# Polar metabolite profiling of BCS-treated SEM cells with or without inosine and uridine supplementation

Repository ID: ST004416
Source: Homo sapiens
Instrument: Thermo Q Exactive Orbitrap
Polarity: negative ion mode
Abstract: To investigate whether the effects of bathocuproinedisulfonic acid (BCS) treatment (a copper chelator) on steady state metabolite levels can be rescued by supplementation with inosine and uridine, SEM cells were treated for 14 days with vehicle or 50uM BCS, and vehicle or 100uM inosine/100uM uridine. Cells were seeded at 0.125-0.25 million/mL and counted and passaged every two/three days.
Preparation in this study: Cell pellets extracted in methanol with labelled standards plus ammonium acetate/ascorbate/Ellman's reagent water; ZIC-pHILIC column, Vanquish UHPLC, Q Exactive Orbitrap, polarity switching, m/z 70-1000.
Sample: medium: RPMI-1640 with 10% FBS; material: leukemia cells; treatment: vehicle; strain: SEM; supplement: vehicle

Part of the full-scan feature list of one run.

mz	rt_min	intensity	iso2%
333.019	12.99	3.7e4	-
345.047	12.99	3.6e4	-
87.009	13.01	5.3e5	-
319.031	13.01	4.4e5	-
491.048	13.01	5.4e4	-
94.030	13.01	3.6e4	-
398.956	13.01	3.6e4	-
521.059	13.03	3.6e5	-
368.055	13.03	7.6e4	-
128.984	13.03	4.6e4	-
197.959	13.03	4.4e4	-
164.036	13.03	3.8e4	-
134.026	13.03	3.7e4	-
140.984	13.05	1.5e5	-
225.008	13.05	1.2e5	-
210.992	13.07	1.4e5	-
276.987	13.07	8.1e4	-
343.031	13.07	4.8e4	-
531.027	13.07	4.5e4	-
241.217	13.07	2.6e4	-
128.037	13.09	1.0e6	-
159.529	13.09	4.9e5	-
394.986	13.09	8.4e4	-
520.062	13.09	7.9e4	-
342.033	13.09	4.5e4	-
247.010	13.09	3.8e4	-
289.056	13.09	3.5e4	-
288.975	13.09	3.4e4	-
345.058	13.11	7.2e5	7
440.011	13.11	1.6e5	-
196.062	13.11	5.9e4	-
790.941	13.11	5.6e4	-
480.070	13.11	5.1e4	-
423.039	13.11	4.7e4	-
355.052	13.11	4.4e4	-
173.046	13.11	4.4e4	-
111.029	13.11	2.6e4	-
235.027	13.11	2.6e4	-
240.052	13.13	9.8e5	-
342.044	13.13	6.2e5	9
